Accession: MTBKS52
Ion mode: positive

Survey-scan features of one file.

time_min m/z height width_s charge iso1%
3.97 141.960 3.3e1 8 - -
3.97 186.956 3.3e1 8 - -
3.97 757.219 5.4e1 4 - -
3.97 640.273 2.5e1 2 - -
4.02 112.016 1.3e1 7 - -
4.02 154.993 1.2e1 6 - -
4.02 406.183 1.2e1 4 - -
4.03 411.204 2.3e1 2 - -
4.03 443.133 1.4e1 4 - -
4.03 272.111 1.8e1 3 - -
4.05 432.279 2.9e1 3 - -
4.05 445.118 1.2e1 4 - -
4.06 330.554 1.1e1 4 - -
4.07 433.114 4.7e1 5 - -
4.07 141.961 3.0e1 22 - -
4.07 114.970 1.4e1 5 - -
4.08 1295.199 1.5e1 2 - -
4.08 139.028 1.1e1 4 - -
4.08 1407.183 3.2e1 2 - -
4.08 481.983 2.0e1 5 - -
4.09 787.227 5.5e1 4 - -
4.09 699.112 3.3e1 3 - -
4.09 1406.208 1.5e1 4 - -
4.09 435.028 1.1e1 4 - -
4.11 612.171 3.5e1 3 - -
4.11 841.087 2.0e1 3 - -
4.11 401.164 1.1e1 3 - -
4.12 431.095 4.8e1 6 - -
4.12 548.024 2.3e1 3 - -
4.13 471.087 5.3e1 3 - -
4.13 447.093 4.1e1 4 - -
4.14 186.962 2.5e1 10 - -
4.14 112.017 1.3e1 4 - -
4.14 159.105 2.0e1 3 - -
4.16 1182.223 5.4e1 3 - -
4.16 548.153 5.0e1 4 1 30
4.16 664.067 4.7e1 4 - -
4.16 1130.310 3.9e1 3 - -
4.16 591.607 2.8e1 3 - -
4.16 603.098 2.5e1 3 - -
4.16 612.158 1.1e1 6 - -
4.17 330.550 3.4e1 4 - -
4.17 331.549 2.1e1 4 - -
4.17 900.646 1.7e1 3 - -
4.17 156.967 1.1e1 9 - -
4.18 665.085 2.6e1 3 - -
4.20 159.101 3.3e1 3 - -
4.22 177.055 1.1e1 5 - -
4.22 169.978 1.1e1 6 - -
4.23 757.212 2.5e1 7 - -
4.24 112.015 1.4e1 3 - -
4.24 114.971 1.2e1 20 - -
4.26 237.188 4.2e1 2 - -
4.27 449.110 3.1e1 6 - -
4.28 529.040 5.0e1 3 - -
4.29 1189.308 2.9e1 2 - -
4.29 614.139 2.0e1 3 - -
4.29 945.153 1.9e1 2 - -
4.30 1247.239 2.5e1 2 - -
4.30 536.227 2.0e1 4 - -
4.30 622.120 1.0e1 3 - -
4.30 1858.393 1.0e1 4 - -
4.30 633.124 3.6e1 3 - -
4.30 648.581 2.8e1 3 - -
4.30 689.097 1.3e1 4 - -
4.31 577.147 2.3e1 4 - -
4.32 145.933 1.2e1 2 - -
4.35 128.952 5.0e1 56 - -
4.35 111.018 3.7e1 12 - -
4.35 339.070 1.9e1 5 - -
4.37 145.929 1.1e1 3 - -
4.38 112.960 1.1e1 3 - -
4.39 197.082 3.6e1 3 - -
4.39 105.033 3.0e1 3 - -
4.39 406.051 2.1e1 3 - -
4.39 147.044 1.8e1 3 - -
4.39 665.067 1.6e1 2 - -
4.39 795.144 1.4e1 3 - -
4.40 756.197 4.5e1 3 - -
4.40 755.180 2.9e1 3 - -
4.40 520.329 2.5e1 3 - -
4.40 112.016 1.4e1 7 - -
4.41 809.192 5.3e1 3 - -
4.41 771.223 4.0e1 4 - -
4.41 141.959 2.5e1 5 - -
4.41 663.124 2.3e1 3 - -
4.42 819.190 4.1e1 4 - -
4.42 1305.294 3.3e1 4 - -
4.42 559.057 2.6e1 4 - -
4.42 340.052 2.4e1 4 - -
4.42 785.203 2.3e1 4 - -
4.42 789.584 2.2e1 3 - -
4.42 1249.365 1.8e1 3 - -
4.42 842.121 1.7e1 4 - -
4.42 421.061 1.0e1 4 - -
4.43 624.170 3.9e1 2 - -
4.43 219.102 3.2e1 3 - -
4.43 1464.305 2.6e1 3 1 142
4.43 801.181 2.1e1 5 - -
4.44 678.575 1.7e1 3 - -
4.45 804.096 2.2e1 4 - -
4.46 804.419 1.9e1 4 - -
4.47 577.161 2.3e1 5 - -
4.48 611.164 2.1e1 7 - -
4.49 736.737 2.3e1 4 - -
4.50 186.957 3.7e1 15 - -
4.50 771.220 3.3e1 3 1 33
4.50 110.018 1.5e1 25 - -
4.52 801.225 5.4e1 2 1 47
4.52 141.962 3.4e1 8 - -
4.53 128.954 5.2e1 4 - -
4.53 653.129 5.1e1 6 - -
4.53 112.015 1.4e1 10 - -
4.54 579.173 4.6e1 4 - -
4.56 435.127 3.2e1 3 - -
4.56 569.301 1.2e1 5 - -
4.56 145.935 1.1e1 6 - -
4.56 147.049 1.0e1 3 - -
4.57 112.959 1.3e1 11 - -
4.57 171.994 1.2e1 7 - -
4.57 111.988 1.4e1 6 - -
4.58 787.200 4.7e1 5 - -
4.58 788.218 2.0e1 3 - -
4.58 114.971 1.2e1 6 - -
4.60 115.969 1.6e1 4 - -
4.61 461.768 2.6e1 2 - -
4.62 154.989 1.1e1 4 - -
4.63 767.170 2.2e1 3 - -
4.63 356.226 1.9e1 2 - -
4.63 163.135 1.5e1 2 - -
4.64 186.959 3.1e1 7 - -
4.64 611.156 1.3e1 3 - -
4.65 312.126 3.6e1 4 - -
4.65 137.060 3.3e1 3 - -
4.65 193.086 1.7e1 2 - -
4.66 593.151 4.5e1 3 - -
4.66 565.154 1.1e1 4 - -
4.67 468.241 4.1e1 3 - -
4.67 609.178 2.3e1 4 - -
4.67 670.163 2.0e1 3 - -
4.67 779.184 1.0e1 3 - -
4.68 289.990 3.0e1 3 - -
4.68 165.054 4.1e1 4 - -
4.69 545.196 1.9e1 3 - -
4.70 139.025 1.0e1 4 - -
4.71 111.984 2.0e1 5 - -
4.72 263.100 1.5e1 3 - -
4.74 182.983 1.2e1 6 - -
4.74 139.987 1.2e1 3 - -
4.74 154.991 1.0e1 4 - -
4.74 655.172 2.7e1 4 - -
4.74 156.967 1.4e1 2 - -
4.74 100.506 1.2e1 9 - -
4.75 111.982 2.0e1 11 - -
4.76 186.956 4.0e1 9 - -
4.76 114.968 1.3e1 6 - -
4.77 596.156 2.1e1 4 - -
4.77 115.967 2.0e1 4 - -
4.77 626.183 1.0e1 4 - -
4.79 577.153 3.6e1 12 - -
4.79 141.961 3.5e1 23 - -
4.80 625.155 1.2e1 6 - -
4.84 110.020 9.5e0 6 - -
4.85 1626.358 1.8e1 2 - -
4.86 177.054 5.3e1 2 - -
4.86 800.864 2.3e1 3 - -
4.86 840.137 1.5e1 4 - -
4.86 809.616 1.3e1 4 - -
4.87 1564.351 4.9e1 3 - -
4.87 813.170 2.1e1 3 - -
4.87 829.134 1.7e1 5 - -
4.88 770.217 4.8e1 5 - -
4.88 1596.358 3.8e1 3 1 53
4.88 797.674 3.6e1 2 - -
4.88 1542.451 2.8e1 3 - -
4.88 824.628 2.1e1 4 - -
4.88 1563.392 2.1e1 2 - -
4.88 1256.232 1.7e1 4 - -
4.89 826.153 4.2e1 4 - -
4.89 413.064 3.7e1 3 2 43
4.89 776.071 2.5e1 3 - -
4.89 809.157 2.1e1 3 - -
4.89 828.138 2.0e1 3 - -
4.89 405.077 1.3e1 4 - -
4.90 625.167 1.6e1 8 - -
4.90 509.128 3.4e1 4 - -
4.91 159.964 1.0e1 4 - -
4.92 301.062 1.1e1 4 - -
4.93 851.286 1.7e1 3 - -
4.93 624.296 1.5e1 3 - -
4.94 169.978 1.4e1 5 - -
4.94 171.997 1.3e1 5 - -
4.94 321.057 1.3e1 3 - -
4.96 207.064 2.8e1 3 - -
4.96 355.122 2.8e1 3 - -
4.96 581.149 2.4e1 3 - -
4.98 567.170 3.1e1 5 - -
4.99 114.970 1.3e1 5 - -
5.01 100.508 1.1e1 7 - -
5.02 595.172 3.5e1 6 - -
